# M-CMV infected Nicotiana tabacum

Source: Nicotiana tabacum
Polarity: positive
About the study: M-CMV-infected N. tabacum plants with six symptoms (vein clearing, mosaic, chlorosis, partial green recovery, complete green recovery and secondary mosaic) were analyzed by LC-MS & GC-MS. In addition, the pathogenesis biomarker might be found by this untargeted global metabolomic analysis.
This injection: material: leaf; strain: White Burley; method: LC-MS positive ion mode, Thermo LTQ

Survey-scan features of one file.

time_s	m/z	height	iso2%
353	934.6	2.1e4	-
353	865.6	1.6e4	-
353	843.3	1.1e4	-
353	802.9	1.1e4	-
353	953.9	9.9e3	-
353	716.4	9.2e3	-
353	367.5	4.0e4	-
353	362.3	3.9e4	-
353	226.8	2.9e4	-
353	759.9	2.2e4	-
353	946.2	2.1e4	-
353	300.4	1.7e4	-
353	363.2	1.7e4	-
353	924.8	1.5e4	-
353	995.9	1.4e4	-
353	740.6	1.3e4	-
353	867.4	1.3e4	-
353	835.8	1.2e4	-
353	539.6	1.1e4	-
353	962.9	1.1e4	-
353	961.9	1.0e4	-
353	990.0	1.0e4	-
353	857.9	9.9e3	-
353	869.0	9.5e3	-
353	423.6	9.4e3	-
354	642.0	4.1e4	-
354	636.5	2.9e4	-
354	930.2	1.7e4	-
354	432.4	1.6e4	-
354	122.2	1.4e4	-
354	768.8	1.3e4	-
354	717.5	1.2e4	-
354	972.0	1.1e4	-
354	614.2	1.0e4	-
354	761.9	9.5e3	-
354	158.3	9.4e3	-
354	767.8	9.2e3	-
354	471.6	3.8e4	-
354	754.6	2.7e4	-
354	430.8	2.6e4	-
354	887.0	2.4e4	-
354	919.5	2.2e4	-
354	833.9	2.0e4	-
354	165.0	1.9e4	-
354	469.6	1.2e4	-
354	324.4	1.2e4	-
354	852.9	1.0e4	-
355	429.6	2.3e4	-
355	810.9	1.3e4	-
355	160.3	1.7e4	-
355	223.2	1.2e4	-
355	179.4	1.1e4	-
355	721.1	9.4e3	-
356	159.0	4.0e4	-
356	637.7	2.8e4	-
356	549.6	2.4e4	-
356	850.0	2.3e4	-
356	585.5	2.0e4	-
356	581.4	1.7e4	-
356	851.8	1.6e4	-
356	631.5	1.6e4	-
356	582.3	1.3e4	-
356	656.7	9.9e3	-
356	621.5	3.1e4	-
356	566.9	2.4e4	-
356	643.7	2.0e4	-
356	580.8	1.5e4	-
356	675.8	1.2e4	-
356	841.8	1.2e4	-
356	272.3	1.0e4	-
356	184.2	1.0e4	-
357	640.4	1.0e4	-
357	859.8	9.9e3	-
357	879.7	2.5e4	-
357	916.8	1.9e4	-
357	929.6	1.7e4	-
357	967.5	1.6e4	-
357	90.2	1.3e4	-
357	666.6	1.2e4	-
357	744.6	1.1e4	-
357	719.7	1.0e4	-
357	580.3	9.8e3	-
357	984.0	9.4e3	-
357	854.3	9.3e3	-
357	975.8	4.0e4	-
357	455.6	3.3e4	-
357	679.5	2.2e4	-
357	715.9	1.8e4	-
357	856.5	1.3e4	-
357	124.1	1.3e4	-
357	858.5	1.2e4	-
357	762.6	1.2e4	-
358	816.9	5.6e4	-
358	685.8	5.2e4	20
358	967.9	3.6e4	-
358	704.9	2.7e4	-
358	122.9	2.0e4	-
358	962.4	1.8e4	-
358	920.6	1.7e4	-
358	956.8	1.6e4	-
358	579.7	1.6e4	-
358	839.7	1.4e4	-
358	836.7	1.4e4	-
358	698.7	1.0e4	-
358	987.9	9.8e3	-
358	784.7	5.4e4	-
358	787.8	4.8e4	-
358	815.8	4.8e4	-
358	903.8	3.5e4	-
358	907.9	3.0e4	-
358	359.3	2.8e4	-
358	760.2	2.4e4	-
358	946.1	2.4e4	-
358	623.7	2.2e4	-
358	369.4	2.2e4	-
358	881.2	2.1e4	-
358	907.1	2.1e4	-
358	716.6	2.0e4	-
358	667.7	1.8e4	-
358	579.3	1.8e4	-
358	892.7	1.7e4	-
358	876.8	1.7e4	-
358	793.1	1.7e4	-
358	341.5	1.7e4	-
358	954.8	1.5e4	-
358	852.4	1.5e4	-
358	741.8	1.4e4	-
358	358.7	1.4e4	-
358	437.5	1.2e4	-
358	743.8	1.2e4	-
358	660.5	1.2e4	-
358	589.7	1.1e4	-
358	899.8	1.1e4	-
358	965.7	1.1e4	-
358	753.7	1.0e4	-
358	758.6	1.0e4	-
358	634.5	9.7e3	-
358	703.7	9.4e3	-
359	90.9	3.8e4	-
359	818.6	3.4e4	-
359	947.9	1.4e4	-
359	688.8	1.2e4	-
359	694.7	1.2e4	-
359	763.6	1.1e4	-
359	834.2	2.0e4	-
359	880.5	1.6e4	-
359	689.6	1.5e4	-
359	866.6	1.0e4	-
360	870.9	1.4e4	-
360	310.4	5.5e4	-
360	775.2	3.8e4	-
360	691.1	2.6e4	-
360	344.3	2.5e4	-
360	823.9	2.0e4	-
360	684.9	1.9e4	-
360	945.1	1.6e4	-
360	332.4	1.6e4	-
360	536.0	1.5e4	-
360	407.5	1.7e4	-
360	173.1	9.1e3	-
361	371.5	1.9e4	-
361	389.4	1.3e4	-
361	371.3	3.4e4	-
361	393.4	2.9e4	-
361	647.6	1.6e4	-
361	760.7	1.3e4	-
361	855.8	1.2e4	-
361	914.3	1.2e4	-
361	926.8	1.1e4	-
361	216.3	1.1e4	-
361	750.7	1.0e4	-
362	591.6	4.7e4	-
362	659.3	2.6e4	-
362	843.5	2.3e4	-
362	730.5	1.2e4	-
362	868.0	1.0e4	-
362	795.9	2.5e4	-
362	754.4	1.4e4	-
362	517.3	1.1e4	-
362	973.5	1.0e4	-
363	769.8	4.8e4	-
363	742.9	2.3e4	-
363	397.4	2.1e4	-
363	517.1	2.0e4	-
363	936.9	1.6e4	-
363	842.8	1.5e4	-
363	656.7	1.5e4	-
363	590.8	1.4e4	-
363	511.3	1.3e4	-
363	444.5	1.1e4	-
363	762.0	9.8e3	-
363	927.6	9.3e3	-
363	658.5	4.2e4	-
363	909.3	2.3e4	-
363	443.5	1.7e4	-
363	922.6	1.7e4	-
363	870.6	1.4e4	-
363	857.0	1.2e4	-
363	580.7	1.1e4	-
363	537.5	1.0e4	-
